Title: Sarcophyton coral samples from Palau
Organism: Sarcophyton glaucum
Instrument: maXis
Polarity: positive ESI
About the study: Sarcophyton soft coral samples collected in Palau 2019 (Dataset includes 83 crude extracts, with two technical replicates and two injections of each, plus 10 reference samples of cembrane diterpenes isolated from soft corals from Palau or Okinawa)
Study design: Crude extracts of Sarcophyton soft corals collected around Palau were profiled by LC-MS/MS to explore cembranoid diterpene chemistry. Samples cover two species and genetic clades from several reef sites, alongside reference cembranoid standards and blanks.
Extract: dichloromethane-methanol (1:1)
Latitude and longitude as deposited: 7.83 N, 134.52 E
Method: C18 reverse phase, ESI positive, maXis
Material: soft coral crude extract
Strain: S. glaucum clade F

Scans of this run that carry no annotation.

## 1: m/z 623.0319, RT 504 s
    (623.0319,100.0)
    (558.0155,24.9)
    (541.0049,9.1)
    (540.0037,79.3)
    (477.9846,31.5)
    (475.9888,19.3)
    (455.9830,15.4)
    (415.9651,9.3)
    (413.9699,11.2)
    (393.9629,17.7)

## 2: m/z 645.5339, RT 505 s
    (643.4325,81.2)
    (522.5214,37.4)
    (521.5094,32.5)
    (520.5068,100.0)
    (518.4912,29.5)
    (503.4984,40.4)
    (502.4951,84.5)
    (500.4788,33.8)
    (280.2504,32.3)
    (264.2522,89.1)

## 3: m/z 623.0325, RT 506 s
    (623.0323,99.5)
    (558.0143,29.9)
    (540.0035,100.0)
    (477.9844,34.9)
    (475.9891,23.4)
    (455.9818,18.0)
    (415.9655,13.1)
    (413.9701,14.2)
    (393.9621,20.6)
    (331.9417,13.3)

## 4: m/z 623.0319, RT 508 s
    (623.0324,100.0)
    (558.0153,29.8)
    (541.0061,10.2)
    (540.0039,88.0)
    (477.9853,35.4)
    (475.9899,21.6)
    (455.9822,18.5)
    (415.9650,13.4)
    (413.9690,11.4)
    (393.9621,20.3)

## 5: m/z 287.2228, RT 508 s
    (173.1083,39.6)
    (159.0908,44.9)
    (147.0909,49.9)
    (145.0742,44.8)
    (131.0561,43.3)
    (121.0713,54.3)
    (119.0557,100.0)
    (107.0535,40.5)
    (105.0368,44.0)
    (93.0360,33.9)

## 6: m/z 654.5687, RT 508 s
    (654.5679,100.0)
    (652.5599,4.3)
    (355.1768,6.7)
    (339.2419,16.3)
    (339.1832,6.8)
    (325.2032,3.5)
    (239.2218,3.5)
    (144.0761,4.6)
    (121.0706,3.8)
    (84.9934,15.4)

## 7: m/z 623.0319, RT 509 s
    (623.0316,100.0)
    (558.0154,30.3)
    (540.0036,85.4)
    (477.9847,32.5)
    (475.9894,19.7)
    (455.9819,15.7)
    (415.9647,10.1)
    (413.9694,13.6)
    (393.9626,17.4)
    (331.9422,8.4)

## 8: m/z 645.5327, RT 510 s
    (643.4321,54.6)
    (521.5068,41.9)
    (520.5052,100.0)
    (518.4896,47.5)
    (503.4984,35.5)
    (502.4945,84.8)
    (500.4779,51.7)
    (280.2478,38.0)
    (264.2534,75.1)
    (262.2373,34.6)

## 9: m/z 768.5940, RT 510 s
    (768.5943,7.1)
    (517.2774,3.5)
    (491.2567,3.6)
    (361.2652,1.9)
    (339.1828,1.4)
    (321.3012,7.2)
    (185.0529,7.4)
    (184.0505,100.0)
    (146.9568,1.4)
    (124.9714,2.1)

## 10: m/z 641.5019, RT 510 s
    (520.5052,62.9)
    (518.4888,39.3)
    (516.4750,100.0)
    (502.4953,54.5)
    (500.4782,44.2)
    (499.4659,35.2)
    (498.4643,82.4)
    (264.2530,32.2)
    (262.2367,31.9)
    (260.2206,37.3)

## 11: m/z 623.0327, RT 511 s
    (623.0322,100.0)
    (558.0148,27.0)
    (540.0035,83.2)
    (477.9832,30.3)
    (475.9885,17.1)
    (455.9821,14.5)
    (415.9637,12.2)
    (413.9692,12.7)
    (393.9638,16.6)
    (331.9422,10.8)

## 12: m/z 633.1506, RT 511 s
    (633.1498,100.0)
    (631.4495,3.6)
    (630.4542,4.1)
    (505.4781,6.0)
    (487.4706,4.0)
    (357.0576,5.8)
    (327.2167,7.1)
    (326.2078,3.4)
    (325.2025,7.7)
    (262.2392,5.2)

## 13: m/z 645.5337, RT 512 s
    (643.4329,54.3)
    (522.5193,38.0)
    (521.5067,38.1)
    (520.5040,82.6)
    (518.4892,48.8)
    (503.4972,36.6)
    (502.4941,100.0)
    (500.4766,35.2)
    (280.2506,30.3)
    (264.2523,71.0)

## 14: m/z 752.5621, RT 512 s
    (750.5961,12.9)
    (614.5588,26.4)
    (613.5570,87.0)
    (392.2834,26.4)
    (362.2668,20.4)
    (361.2648,100.0)
    (330.2670,11.9)
    (307.2871,14.2)
    (203.1583,12.3)
    (184.0512,46.4)

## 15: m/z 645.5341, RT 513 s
    (643.4335,60.7)
    (522.5184,37.6)
    (521.5074,39.3)
    (520.5051,100.0)
    (518.4877,52.6)
    (503.4998,42.7)
    (502.4942,91.8)
    (500.4801,42.6)
    (280.2491,47.0)
    (264.2529,81.5)

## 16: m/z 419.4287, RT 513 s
    (419.4289,100.0)
    (364.3707,2.1)
    (363.3639,7.6)
    (350.3495,1.7)
    (349.3483,9.3)
    (349.2706,1.4)
    (294.2856,1.8)
    (293.2823,10.1)
    (159.0910,0.9)
    (101.0383,1.4)

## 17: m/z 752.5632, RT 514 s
    (614.5527,22.1)
    (613.5547,89.6)
    (392.2838,28.5)
    (362.2665,23.2)
    (361.2640,100.0)
    (330.2697,10.7)
    (321.3016,11.8)
    (307.2869,12.5)
    (203.1580,11.7)
    (184.0507,33.4)

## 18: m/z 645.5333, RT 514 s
    (643.4339,52.6)
    (522.5186,36.5)
    (521.5121,36.0)
    (520.5052,100.0)
    (518.4907,49.4)
    (503.4976,40.0)
    (502.4943,88.0)
    (500.4776,47.1)
    (280.2494,40.7)
    (264.2529,77.6)

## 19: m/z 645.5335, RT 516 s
    (643.4368,45.2)
    (522.5189,40.2)
    (521.5056,30.4)
    (520.5059,100.0)
    (518.4909,37.8)
    (502.4939,76.1)
    (500.4793,40.1)
    (280.2474,32.8)
    (264.2523,70.1)
    (262.2392,36.7)

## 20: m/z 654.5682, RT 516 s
    (654.5678,100.0)
    (534.4832,11.7)
    (516.4736,16.9)
    (356.1896,4.9)
    (341.1988,6.4)
    (339.2426,13.3)
    (339.1804,6.5)
    (262.2362,10.3)
    (144.0746,4.7)
    (84.9929,13.6)

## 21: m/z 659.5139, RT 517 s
    (536.4916,10.2)
    (535.4885,48.3)
    (534.4855,100.0)
    (517.4774,28.6)
    (516.4747,79.6)
    (498.4633,10.1)
    (356.1862,18.9)
    (296.2444,20.4)
    (263.2399,18.6)
    (262.2369,72.1)

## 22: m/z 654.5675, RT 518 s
    (654.5685,100.0)
    (534.4858,56.5)
    (516.4736,48.1)
    (356.1861,15.8)
    (341.1997,6.3)
    (339.2397,12.1)
    (296.2456,9.1)
    (262.2363,35.7)
    (237.2034,6.4)
    (84.9918,12.2)

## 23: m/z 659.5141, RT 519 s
    (535.4908,36.2)
    (534.4850,100.0)
    (517.4781,29.9)
    (516.4753,84.9)
    (486.4644,10.0)
    (356.1863,21.6)
    (325.2014,9.6)
    (296.2450,22.7)
    (263.2409,16.4)
    (262.2375,79.9)

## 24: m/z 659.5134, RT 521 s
    (536.4922,7.4)
    (535.4875,36.8)
    (534.4851,100.0)
    (517.4775,32.4)
    (516.4743,83.3)
    (486.4622,10.2)
    (350.2951,7.2)
    (296.2451,20.2)
    (263.2391,14.9)
    (262.2370,77.6)

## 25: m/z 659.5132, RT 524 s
    (536.4891,7.5)
    (535.4893,41.3)
    (534.4855,100.0)
    (517.4779,31.3)
    (516.4745,90.5)
    (486.4641,8.5)
    (350.2950,7.2)
    (296.2453,18.6)
    (263.2404,15.9)
    (262.2367,76.7)

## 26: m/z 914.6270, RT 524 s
    (573.5058,39.2)
    (572.5035,97.9)
    (555.4961,36.1)
    (554.4909,94.5)
    (394.3239,55.3)
    (376.3133,39.1)
    (280.2492,95.7)
    (275.2238,40.2)
    (274.2376,51.3)
    (257.2099,100.0)

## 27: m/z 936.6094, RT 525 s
    (936.6079,100.0)
    (880.5787,1.3)
    (879.5878,1.6)
    (798.5408,1.4)
    (796.6115,1.7)
    (567.5507,2.0)
    (566.5486,2.8)
    (368.0387,1.4)
    (283.0036,3.0)
    (184.0471,2.0)

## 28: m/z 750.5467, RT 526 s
    (748.6167,11.3)
    (614.5556,12.5)
    (613.5548,55.1)
    (392.2837,30.2)
    (361.2636,47.2)
    (360.2517,17.5)
    (359.2482,68.7)
    (307.2856,14.0)
    (294.3024,14.6)
    (184.0507,100.0)

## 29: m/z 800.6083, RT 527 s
    (800.6079,100.0)
    (797.6342,1.2)
    (472.3560,1.2)
    (413.2991,1.2)
    (185.0545,2.0)
    (184.0507,21.4)
    (178.0834,2.0)
    (132.0735,8.1)
    (105.0777,1.4)
    (104.0746,20.5)

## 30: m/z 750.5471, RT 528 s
    (748.5173,13.6)
    (614.5615,12.2)
    (613.5549,55.5)
    (392.2852,31.7)
    (361.2627,57.2)
    (360.2499,16.8)
    (359.2475,62.8)
    (307.2868,14.1)
    (294.3025,11.5)
    (184.0509,100.0)

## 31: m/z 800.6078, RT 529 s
    (800.6080,100.0)
    (798.6315,1.2)
    (797.6286,2.0)
    (413.2962,1.2)
    (185.0536,2.4)
    (184.0509,22.1)
    (178.0839,1.5)
    (132.0734,8.2)
    (105.0779,1.2)
    (104.0745,20.5)

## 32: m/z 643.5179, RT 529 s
    (520.5036,39.7)
    (519.4963,38.9)
    (518.4905,100.0)
    (502.4933,38.1)
    (501.4837,37.9)
    (500.4784,92.6)
    (280.2491,35.9)
    (264.2522,19.8)
    (263.2392,11.4)
    (262.2370,57.7)

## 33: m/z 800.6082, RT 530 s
    (800.6075,100.0)
    (798.6362,1.1)
    (798.5439,0.9)
    (797.6293,1.4)
    (472.3569,1.0)
    (185.0543,1.5)
    (184.0510,19.3)
    (178.0845,2.1)
    (132.0736,8.1)
    (104.0744,19.5)

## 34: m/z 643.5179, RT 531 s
    (520.5045,24.9)
    (519.4930,37.4)
    (518.4906,100.0)
    (502.4922,27.2)
    (501.4827,32.5)
    (500.4796,89.7)
    (280.2486,34.3)
    (264.2527,16.7)
    (263.2408,10.8)
    (262.2375,57.1)

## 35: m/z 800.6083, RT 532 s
    (800.6078,100.0)
    (798.6378,1.4)
    (797.6248,1.3)
    (544.3599,1.1)
    (472.3576,1.4)
    (185.0528,1.8)
    (184.0507,20.1)
    (178.0843,2.4)
    (132.0729,8.3)
    (104.0744,21.5)

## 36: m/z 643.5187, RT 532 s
    (520.5031,17.1)
    (519.4944,35.4)
    (518.4902,93.8)
    (502.4910,16.4)
    (501.4823,39.7)
    (500.4793,100.0)
    (280.2495,21.7)
    (264.2523,9.6)
    (263.2399,12.9)
    (262.2369,62.0)

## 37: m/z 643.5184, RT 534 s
    (625.5065,4.8)
    (520.5009,10.6)
    (519.4933,38.4)
    (518.4899,100.0)
    (502.4888,9.3)
    (501.4825,38.4)
    (500.4789,96.7)
    (280.2489,24.1)
    (263.2400,14.1)
    (262.2370,65.0)

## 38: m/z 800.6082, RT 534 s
    (800.6080,100.0)
    (797.6295,1.1)
    (544.3550,0.9)
    (472.3599,1.0)
    (185.0543,1.2)
    (184.0507,15.3)
    (178.0851,1.3)
    (132.0736,6.0)
    (105.0771,1.0)
    (104.0747,17.4)

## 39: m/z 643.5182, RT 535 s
    (520.4975,8.1)
    (519.4933,36.5)
    (518.4898,97.9)
    (502.4870,8.3)
    (501.4824,39.1)
    (500.4790,100.0)
    (281.2518,4.8)
    (280.2494,24.9)
    (263.2403,14.3)
    (262.2369,67.0)

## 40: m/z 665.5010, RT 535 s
    (665.4999,95.7)
    (559.4879,31.4)
    (558.4833,100.0)
    (541.4772,40.0)
    (540.4726,92.9)
    (538.5172,13.8)
    (357.0990,10.2)
    (329.1019,11.7)
    (147.9867,94.1)
    (129.9739,17.6)

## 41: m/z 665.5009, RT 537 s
    (665.5002,93.7)
    (560.4937,9.8)
    (559.4874,37.7)
    (558.4844,97.5)
    (542.4810,7.5)
    (541.4752,32.1)
    (540.4729,84.6)
    (538.5159,12.2)
    (147.9868,100.0)
    (129.9738,18.7)

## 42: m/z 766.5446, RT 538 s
    (729.4039,10.9)
    (626.5246,26.2)
    (625.5192,63.7)
    (507.1654,18.8)
    (339.2773,12.9)
    (321.3025,8.1)
    (229.9109,8.1)
    (213.9138,10.7)
    (211.8983,6.3)
    (184.0508,100.0)

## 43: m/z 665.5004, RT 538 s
    (665.4999,100.0)
    (560.4877,6.2)
    (559.4875,35.7)
    (558.4843,97.5)
    (541.4749,33.4)
    (540.4730,90.1)
    (539.5204,6.1)
    (538.5176,15.8)
    (147.9867,99.1)
    (129.9738,20.5)

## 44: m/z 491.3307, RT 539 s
    (491.3287,100.0)
    (489.4104,4.0)
    (489.3530,5.5)
    (380.2048,6.6)
    (379.1996,32.5)
    (366.2950,8.6)
    (287.1449,3.1)
    (250.1970,3.0)
    (173.1052,3.1)
    (135.0475,4.3)

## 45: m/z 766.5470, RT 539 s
    (729.4119,10.4)
    (626.5216,28.2)
    (625.5187,59.5)
    (509.1792,7.6)
    (507.1631,16.6)
    (339.2798,11.1)
    (321.3040,12.7)
    (213.9133,10.6)
    (211.8984,11.8)
    (184.0505,100.0)

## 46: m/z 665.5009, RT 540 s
    (665.5002,94.3)
    (559.4879,37.9)
    (558.4835,100.0)
    (542.4795,7.5)
    (541.4760,33.6)
    (540.4725,86.4)
    (539.5223,5.5)
    (538.5166,13.3)
    (147.9866,97.8)
    (129.9738,22.5)

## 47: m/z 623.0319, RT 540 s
    (623.0318,100.0)
    (558.0156,26.2)
    (540.0038,83.0)
    (477.9843,29.9)
    (475.9891,16.5)
    (455.9832,14.1)
    (415.9655,9.9)
    (413.9682,11.6)
    (393.9621,16.9)
    (262.2375,9.3)

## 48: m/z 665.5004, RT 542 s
    (665.5007,100.0)
    (560.4950,8.9)
    (559.4881,40.1)
    (558.4829,97.9)
    (542.4785,6.1)
    (541.4757,33.3)
    (540.4722,84.0)
    (538.5184,18.8)
    (147.9868,87.9)
    (129.9736,17.7)

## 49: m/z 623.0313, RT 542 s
    (623.0308,100.0)
    (558.0153,30.2)
    (541.0063,9.2)
    (540.0037,90.0)
    (477.9850,33.6)
    (475.9893,19.3)
    (455.9824,16.9)
    (415.9643,10.9)
    (413.9692,12.5)
    (393.9628,18.6)

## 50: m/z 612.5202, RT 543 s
    (612.5189,100.0)
    (610.5074,10.0)
    (359.2083,4.0)
    (333.1942,5.2)
    (298.1954,4.4)
    (297.1930,23.9)
    (295.1753,4.4)
    (195.1541,8.4)
    (177.1415,4.7)
    (84.9925,17.9)

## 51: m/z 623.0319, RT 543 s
    (623.0319,100.0)
    (558.0146,29.4)
    (540.0035,89.5)
    (477.9845,34.5)
    (475.9893,19.7)
    (455.9825,16.3)
    (415.9653,11.3)
    (413.9681,12.4)
    (393.9629,18.9)
    (331.9413,9.8)

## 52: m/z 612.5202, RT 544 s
    (612.5195,100.0)
    (610.5007,7.9)
    (333.1946,4.1)
    (298.1953,4.8)
    (297.1919,23.3)
    (257.2327,4.8)
    (239.2198,4.5)
    (195.1528,7.7)
    (177.1393,6.1)
    (84.9930,12.5)

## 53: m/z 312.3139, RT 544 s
    (312.3144,100.0)
    (310.2966,6.6)
    (268.2867,10.4)
    (256.2437,4.2)
    (126.0029,4.7)
    (125.0713,5.3)
    (109.0346,4.1)
    (108.9731,3.5)
    (105.0376,3.8)
    (85.0647,3.7)

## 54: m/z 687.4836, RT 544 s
    (687.4819,100.0)
    (685.5043,3.4)
    (685.4341,2.6)
    (684.5887,2.8)
    (627.4476,3.7)
    (431.2333,3.1)
    (383.2081,2.2)
    (371.2092,4.2)
    (169.9724,12.6)
    (151.9571,2.6)

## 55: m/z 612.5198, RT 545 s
    (612.5184,100.0)
    (610.5044,4.6)
    (333.1938,3.6)
    (298.1944,5.7)
    (297.1920,23.1)
    (239.2186,4.3)
    (195.1530,6.5)
    (177.1410,5.1)
    (144.0749,3.9)
    (84.9926,12.2)

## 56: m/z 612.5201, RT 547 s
    (612.5198,100.0)
    (333.1946,5.0)
    (298.1971,5.6)
    (297.1924,26.0)
    (257.2300,4.6)
    (239.2219,4.0)
    (195.1529,6.9)
    (177.1410,6.3)
    (144.0747,4.4)
    (84.9930,17.4)

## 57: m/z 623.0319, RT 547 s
    (623.0311,100.0)
    (558.0153,22.8)
    (541.0069,8.3)
    (540.0033,76.6)
    (477.9847,28.6)
    (475.9882,17.1)
    (455.9818,13.7)
    (415.9650,8.8)
    (413.9692,10.4)
    (393.9629,16.3)

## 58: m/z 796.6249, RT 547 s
    (796.6268,5.7)
    (794.6108,3.3)
    (737.5474,1.3)
    (185.0535,7.3)
    (184.0507,100.0)
    (178.0836,1.1)
    (132.0735,5.3)
    (124.9704,1.7)
    (104.0746,15.4)
    (86.0611,1.4)

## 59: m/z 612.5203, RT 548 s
    (612.5195,100.0)
    (333.1943,4.5)
    (298.1961,5.6)
    (297.1926,25.3)
    (257.2325,4.4)
    (239.2198,3.8)
    (195.1530,7.4)
    (177.1405,6.2)
    (144.0754,4.6)
    (84.9928,18.8)

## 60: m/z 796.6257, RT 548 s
    (796.6228,5.2)
    (794.6109,3.1)
    (737.5494,1.4)
    (185.0534,6.4)
    (184.0506,100.0)
    (146.9567,1.1)
    (132.0739,4.7)
    (124.9712,1.2)
    (104.0745,11.2)
    (86.0617,1.9)

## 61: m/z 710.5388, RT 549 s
    (710.5389,100.0)
    (708.1719,80.2)
    (707.4904,4.8)
    (707.1714,57.4)
    (647.5398,14.9)
    (646.5408,30.5)
    (454.2915,10.3)
    (392.3065,4.5)
    (390.2910,13.6)
    (184.0500,10.6)

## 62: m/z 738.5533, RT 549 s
    (738.5455,22.0)
    (736.5383,22.4)
    (679.4662,26.3)
    (613.5541,17.8)
    (540.4737,19.3)
    (362.2633,17.9)
    (361.2642,42.2)
    (280.2505,22.2)
    (260.2205,24.2)
    (184.0501,100.0)

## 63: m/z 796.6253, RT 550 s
    (796.6248,5.8)
    (794.6095,2.9)
    (737.5485,1.2)
    (185.0544,6.2)
    (184.0507,100.0)
    (178.0841,1.1)
    (132.0733,4.3)
    (124.9707,1.3)
    (104.0742,12.0)
    (86.0611,2.1)

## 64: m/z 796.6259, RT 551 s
    (796.6252,5.8)
    (794.6124,1.6)
    (186.0547,1.1)
    (185.0542,6.1)
    (184.0508,100.0)
    (132.0731,4.4)
    (124.9707,1.9)
    (104.0745,8.8)
    (86.0611,1.4)

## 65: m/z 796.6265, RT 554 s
    (796.6254,7.0)
    (794.6102,1.9)
    (185.0538,5.9)
    (184.0508,100.0)
    (132.0734,1.8)
    (124.9694,1.7)
    (104.0749,7.9)
    (86.0617,2.2)

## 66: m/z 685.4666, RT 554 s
    (685.4667,100.0)
    (683.5977,1.4)
    (682.5978,2.2)
    (626.4506,2.4)
    (625.4426,5.6)
    (430.2212,2.7)
    (429.2185,9.7)
    (387.2082,1.7)
    (370.1975,4.4)
    (369.1944,18.9)

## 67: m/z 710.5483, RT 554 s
    (710.5404,32.1)
    (708.1699,9.1)
    (646.5381,10.0)
    (532.5034,11.6)
    (531.4996,9.3)
    (530.4902,25.8)
    (368.3064,9.4)
    (277.2574,15.6)
    (276.2544,100.0)
    (259.2268,15.0)

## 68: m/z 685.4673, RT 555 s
    (685.4667,100.0)
    (683.6021,1.3)
    (682.5986,2.2)
    (626.4442,2.5)
    (625.4451,5.3)
    (430.2203,3.4)
    (429.2186,9.9)
    (387.2059,2.9)
    (370.1974,4.7)
    (369.1948,19.0)

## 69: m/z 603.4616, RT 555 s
    (601.4778,78.7)
    (601.4427,100.0)
    (600.4671,31.3)
    (329.1979,56.8)
    (297.1728,43.2)
    (279.1583,58.4)
    (231.1177,31.8)
    (213.1079,60.3)
    (197.0730,66.0)
    (195.0971,41.5)

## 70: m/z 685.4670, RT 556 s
    (685.4662,100.0)
    (683.6028,3.7)
    (682.5983,4.3)
    (625.4410,7.0)
    (429.2188,11.2)
    (387.2056,2.9)
    (370.1989,4.5)
    (369.1941,20.5)
    (350.2967,3.9)
    (169.9736,3.2)

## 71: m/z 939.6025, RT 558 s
    (939.6013,100.0)
    (937.5844,1.7)
    (774.5445,0.7)
    (681.5963,0.8)
    (529.3083,0.6)
    (528.3018,0.7)
    (472.2392,0.7)
    (416.1713,0.7)
    (415.1645,0.7)
    (219.1529,0.6)

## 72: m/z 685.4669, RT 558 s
    (685.4652,100.0)
    (683.6007,5.2)
    (682.6023,11.9)
    (625.4398,6.4)
    (429.2169,15.1)
    (414.2947,5.4)
    (370.1976,4.5)
    (369.1944,15.7)
    (350.2955,11.8)
    (169.9708,5.3)

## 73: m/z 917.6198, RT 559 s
    (675.3568,26.2)
    (619.2883,26.1)
    (581.2366,35.9)
    (563.2255,26.9)
    (528.3000,37.0)
    (527.2986,100.0)
    (472.2372,29.8)
    (471.2327,93.7)
    (415.1689,99.2)
    (305.9669,26.0)

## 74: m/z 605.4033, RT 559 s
    (605.4014,100.0)
    (603.4459,5.4)
    (602.4419,8.0)
    (546.3811,8.6)
    (545.3790,18.0)
    (493.2720,11.7)
    (433.2511,9.8)
    (226.0613,4.9)
    (225.0570,30.7)
    (207.0462,6.4)

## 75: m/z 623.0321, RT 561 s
    (623.0319,100.0)
    (558.0156,26.8)
    (540.0034,79.4)
    (477.9854,28.5)
    (475.9900,16.5)
    (455.9820,16.1)
    (415.9637,10.6)
    (413.9684,9.7)
    (393.9621,19.2)
    (331.9424,9.8)

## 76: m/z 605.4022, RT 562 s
    (605.4024,100.0)
    (603.4440,22.9)
    (602.4390,34.1)
    (546.3825,9.7)
    (545.3782,20.0)
    (501.3140,15.7)
    (493.2707,10.8)
    (226.0597,7.6)
    (225.0570,43.0)
    (207.0448,13.3)

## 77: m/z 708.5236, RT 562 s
    (708.5222,100.0)
    (646.5447,12.8)
    (645.5289,21.5)
    (644.5253,45.0)
    (452.2784,12.6)
    (445.3626,7.4)
    (390.2864,8.6)
    (388.2744,21.2)
    (184.0495,8.0)
    (177.1008,6.2)

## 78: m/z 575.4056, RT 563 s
    (575.4056,100.0)
    (573.4461,2.9)
    (572.4386,1.3)
    (324.1887,1.1)
    (323.1849,3.5)
    (319.2132,0.6)
    (133.0737,0.6)
    (119.0557,0.8)
    (105.0369,0.7)
    (101.0368,0.7)

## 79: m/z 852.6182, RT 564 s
    (850.7277,11.2)
    (687.4847,13.6)
    (669.6160,13.4)
    (668.6100,60.9)
    (667.6017,100.0)
    (666.5926,18.1)
    (665.5891,28.4)
    (415.3180,10.2)
    (184.0509,61.5)
    (85.0658,12.4)

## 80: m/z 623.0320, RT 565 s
    (623.0322,100.0)
    (558.0149,26.2)
    (540.0042,82.9)
    (477.9854,30.6)
    (475.9890,18.3)
    (455.9820,14.1)
    (415.9668,10.6)
    (413.9699,10.4)
    (393.9621,16.0)
    (331.9418,8.8)

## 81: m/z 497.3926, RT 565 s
    (497.3922,100.0)
    (494.5552,1.6)
    (365.1572,3.0)
    (327.2176,1.7)
    (310.0947,1.7)
    (309.0954,2.1)
    (253.0250,1.9)
    (187.0169,1.4)
    (181.0244,2.5)
    (90.9415,2.0)

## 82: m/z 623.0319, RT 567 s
    (623.0317,100.0)
    (558.0142,26.9)
    (540.0029,75.4)
    (477.9847,29.0)
    (475.9895,15.8)
    (455.9802,13.4)
    (415.9667,9.4)
    (413.9702,10.3)
    (393.9628,17.0)
    (331.9426,8.6)

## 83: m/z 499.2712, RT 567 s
    (499.2700,100.0)
    (497.3911,38.5)
    (268.2865,5.7)
    (226.9328,6.0)
    (184.8637,5.4)
    (181.0276,34.4)
    (158.9386,4.8)
    (153.0288,12.6)
    (133.0713,9.7)
    (109.0343,16.3)

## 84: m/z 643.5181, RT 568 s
    (520.5043,19.9)
    (519.4941,37.2)
    (518.4905,99.5)
    (502.4911,19.1)
    (501.4831,40.7)
    (500.4787,100.0)
    (280.2494,30.7)
    (264.2523,13.6)
    (263.2409,16.1)
    (262.2368,69.2)

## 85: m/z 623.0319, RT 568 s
    (623.0322,100.0)
    (558.0140,25.4)
    (540.0037,78.9)
    (477.9855,30.6)
    (475.9885,18.4)
    (455.9818,15.1)
    (415.9645,12.1)
    (413.9680,8.6)
    (393.9631,16.5)
    (331.9415,8.8)

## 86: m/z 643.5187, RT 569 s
    (520.5044,23.3)
    (519.4946,35.2)
    (518.4896,98.6)
    (502.4926,22.9)
    (501.4827,36.7)
    (500.4794,100.0)
    (280.2487,30.4)
    (264.2525,16.8)
    (263.2403,14.1)
    (262.2373,72.1)

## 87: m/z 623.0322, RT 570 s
    (623.0325,100.0)
    (558.0142,26.7)
    (540.0036,83.3)
    (477.9847,28.1)
    (475.9885,18.3)
    (455.9832,13.5)
    (415.9647,10.4)
    (413.9701,9.4)
    (393.9629,15.8)
    (331.9426,10.3)

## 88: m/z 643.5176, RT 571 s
    (520.5037,25.2)
    (519.4933,35.3)
    (518.4897,87.3)
    (502.4933,21.1)
    (501.4834,35.1)
    (500.4792,100.0)
    (280.2498,31.4)
    (264.2530,17.4)
    (263.2396,12.9)
    (262.2369,68.2)

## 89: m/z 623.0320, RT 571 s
    (623.0309,100.0)
    (558.0146,23.8)
    (541.0051,10.0)
    (540.0031,78.9)
    (477.9848,30.7)
    (475.9894,17.7)
    (455.9821,14.1)
    (415.9657,9.7)
    (413.9684,9.1)
    (393.9617,18.0)

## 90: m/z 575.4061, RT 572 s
    (575.4058,100.0)
    (573.5052,0.7)
    (573.4423,2.9)
    (572.4357,2.3)
    (324.1924,1.1)
    (323.1848,3.3)
    (317.1957,1.0)
    (147.0905,0.6)
    (145.0710,0.7)
    (123.0867,0.7)

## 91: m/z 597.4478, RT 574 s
    (597.4474,100.0)
    (595.4327,63.3)
    (594.4216,6.8)
    (344.2172,3.4)
    (343.2149,12.7)
    (342.2018,8.8)
    (341.1978,39.7)
    (340.1869,2.9)
    (339.1834,14.7)
    (319.2140,3.8)

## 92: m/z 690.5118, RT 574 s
    (690.5115,100.0)
    (688.4905,3.0)
    (687.4829,5.5)
    (627.5166,10.9)
    (626.5115,28.0)
    (440.2921,2.5)
    (439.2983,8.5)
    (438.2954,35.7)
    (375.2975,3.6)
    (374.2938,16.7)

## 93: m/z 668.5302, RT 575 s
    (665.5024,13.5)
    (558.4851,13.3)
    (540.4728,11.6)
    (416.3126,36.5)
    (353.3140,26.5)
    (352.3110,100.0)
    (334.2997,9.0)
    (261.0938,13.0)
    (147.9862,17.3)
    (108.0160,16.8)

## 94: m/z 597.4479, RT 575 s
    (597.4483,100.0)
    (595.4323,76.4)
    (594.4181,5.8)
    (579.4309,3.0)
    (343.2127,9.7)
    (342.1984,4.4)
    (341.1977,23.4)
    (340.1883,4.0)
    (339.1824,14.0)
    (325.1999,2.1)

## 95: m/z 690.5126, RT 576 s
    (690.5115,100.0)
    (688.4846,7.2)
    (687.4818,14.6)
    (627.5154,11.2)
    (626.5131,27.3)
    (440.2952,3.8)
    (439.2986,11.1)
    (438.2952,32.3)
    (374.2934,14.6)
    (325.2621,3.8)

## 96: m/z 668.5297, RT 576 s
    (666.5012,25.2)
    (665.4999,46.2)
    (559.4890,22.6)
    (558.4860,38.9)
    (540.4742,31.0)
    (416.3137,32.4)
    (352.3109,100.0)
    (261.0943,67.8)
    (147.9869,56.0)
    (108.0154,29.3)

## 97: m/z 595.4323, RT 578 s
    (595.4321,100.0)
    (593.4167,12.1)
    (592.4225,2.0)
    (343.2159,3.4)
    (342.1992,2.9)
    (341.1973,22.8)
    (340.1858,8.8)
    (339.1820,30.9)
    (337.1667,4.2)
    (299.1888,2.0)

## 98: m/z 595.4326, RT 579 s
    (595.4328,100.0)
    (593.4172,4.1)
    (343.2128,1.3)
    (342.1997,1.9)
    (341.1964,10.4)
    (340.1855,7.1)
    (339.1826,28.4)
    (338.1672,0.9)
    (337.1663,2.1)
    (299.1877,0.9)

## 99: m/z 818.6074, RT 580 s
    (818.6078,77.3)
    (816.6080,13.5)
    (761.5432,11.7)
    (760.5351,49.2)
    (759.5334,100.0)
    (636.5435,14.4)
    (635.5353,22.6)
    (613.5571,15.5)
    (184.0504,53.0)
    (146.9556,32.9)

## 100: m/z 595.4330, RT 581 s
    (595.4323,100.0)
    (593.4192,3.4)
    (483.3764,0.7)
    (343.2124,1.1)
    (342.1989,1.5)
    (341.1977,7.9)
    (340.1859,8.0)
    (339.1824,36.5)
    (337.1665,2.4)
    (187.0878,0.7)

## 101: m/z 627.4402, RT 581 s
    (627.4389,100.0)
    (625.4652,2.5)
    (625.4387,2.4)
    (624.0346,8.2)
    (568.4389,3.4)
    (567.4352,9.1)
    (373.2264,3.5)
    (371.2100,2.2)
    (325.2035,2.4)
    (323.1877,2.6)

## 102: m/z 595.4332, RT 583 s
    (595.4324,100.0)
    (593.4169,22.2)
    (343.2145,5.1)
    (342.2011,7.0)
    (341.1976,30.9)
    (340.1881,5.0)
    (339.1831,23.2)
    (337.1658,18.8)
    (323.1875,6.6)
    (159.0532,6.1)

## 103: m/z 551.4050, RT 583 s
    (551.4047,100.0)
    (549.3835,1.5)
    (548.4163,2.2)
    (503.3364,1.1)
    (325.2003,1.2)
    (323.1875,8.6)
    (299.1885,1.6)
    (296.3198,4.3)
    (185.1116,1.5)
    (107.0516,1.5)

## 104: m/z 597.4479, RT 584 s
    (597.4476,100.0)
    (595.4326,48.6)
    (594.4205,1.7)
    (343.2123,2.9)
    (342.2011,7.1)
    (341.1982,31.8)
    (340.1843,2.1)
    (339.1812,8.2)
    (323.1859,1.6)
    (260.2181,1.0)

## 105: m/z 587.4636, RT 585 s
    (587.4634,100.0)
    (585.4466,23.1)
    (584.4333,6.5)
    (558.0128,1.6)
    (557.4526,2.9)
    (332.2158,4.3)
    (331.2130,15.3)
    (329.2001,3.2)
    (325.2033,1.5)
    (217.1042,1.6)

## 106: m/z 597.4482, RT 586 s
    (597.4479,100.0)
    (595.4321,51.9)
    (594.4192,2.3)
    (343.2121,3.6)
    (342.2026,7.3)
    (341.1978,32.8)
    (340.1847,1.9)
    (339.1822,9.3)
    (323.1859,0.9)
    (277.1662,0.9)

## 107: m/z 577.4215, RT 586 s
    (577.4212,100.0)
    (575.4232,8.4)
    (574.4472,2.8)
    (325.2039,4.6)
    (323.1824,6.8)
    (319.2133,3.5)
    (266.2669,2.8)
    (149.0690,3.1)
    (121.0714,4.8)
    (105.0401,2.7)

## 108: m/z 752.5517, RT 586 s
    (752.5505,100.0)
    (692.5294,5.7)
    (689.5562,10.2)
    (688.5510,24.7)
    (628.5219,4.3)
    (496.3005,6.8)
    (436.2817,4.3)
    (432.3031,7.2)
    (372.2780,4.2)
    (361.2620,3.7)

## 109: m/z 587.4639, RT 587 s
    (587.4641,100.0)
    (585.4456,20.8)
    (584.4370,2.6)
    (558.4551,1.1)
    (558.0215,0.9)
    (557.4534,3.0)
    (332.2178,3.7)
    (331.2138,16.2)
    (329.1972,2.6)
    (135.0538,1.0)

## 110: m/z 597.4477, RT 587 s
    (597.4476,100.0)
    (595.4323,92.0)
    (594.4233,5.4)
    (344.2154,5.1)
    (343.2134,21.5)
    (342.2034,7.5)
    (341.1971,32.3)
    (340.1851,8.2)
    (339.1830,40.1)
    (323.1852,4.9)

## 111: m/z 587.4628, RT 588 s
    (587.4621,100.0)
    (585.4479,19.0)
    (584.4543,2.6)
    (558.4613,1.5)
    (557.4536,4.1)
    (332.2182,3.6)
    (331.2116,14.7)
    (329.1948,4.2)
    (237.2040,2.1)
    (184.8665,1.8)

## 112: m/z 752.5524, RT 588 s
    (752.5515,100.0)
    (750.5343,5.3)
    (692.5310,7.8)
    (689.5561,10.7)
    (688.5541,26.6)
    (628.5273,5.2)
    (496.3019,13.4)
    (436.2825,7.3)
    (432.3029,8.8)
    (361.2654,7.0)

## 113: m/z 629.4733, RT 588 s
    (627.4406,100.0)
    (626.5320,3.7)
    (626.4420,2.6)
    (567.4388,5.2)
    (374.2276,2.8)
    (373.2261,9.6)
    (371.2139,6.2)
    (327.2176,3.2)
    (325.1997,7.2)
    (323.1856,4.1)

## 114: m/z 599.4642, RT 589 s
    (599.4623,73.4)
    (597.4487,100.0)
    (596.4360,13.7)
    (344.2173,4.1)
    (343.2140,20.7)
    (341.1989,23.0)
    (340.2957,3.1)
    (340.1870,4.5)
    (339.2914,3.1)
    (339.1806,3.6)

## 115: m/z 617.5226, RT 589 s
    (617.5238,100.0)
    (615.4600,30.1)
    (558.0150,13.5)
    (540.0040,42.5)
    (477.9858,16.2)
    (475.9888,9.4)
    (455.9818,8.0)
    (393.9628,11.3)
    (362.2766,10.6)
    (361.2738,41.7)

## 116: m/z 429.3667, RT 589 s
    (429.3671,19.3)
    (219.1185,7.7)
    (205.1014,19.3)
    (191.0842,12.6)
    (177.0675,21.5)
    (167.0466,10.1)
    (166.0699,9.1)
    (165.0664,100.0)
    (163.0875,15.2)
    (149.0694,15.2)

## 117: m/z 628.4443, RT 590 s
    (628.4442,100.0)
    (626.5394,11.7)
    (626.4538,9.7)
    (625.4399,28.8)
    (569.4509,5.3)
    (373.2257,15.1)
    (371.2099,13.1)
    (327.2172,5.8)
    (325.2032,13.8)
    (323.1852,10.6)

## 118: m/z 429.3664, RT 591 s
    (429.3671,12.3)
    (233.1338,7.8)
    (219.1201,7.8)
    (205.1009,18.8)
    (191.0852,17.5)
    (177.0673,16.8)
    (166.0704,9.4)
    (165.0665,100.0)
    (163.0862,19.0)
    (149.0698,15.8)
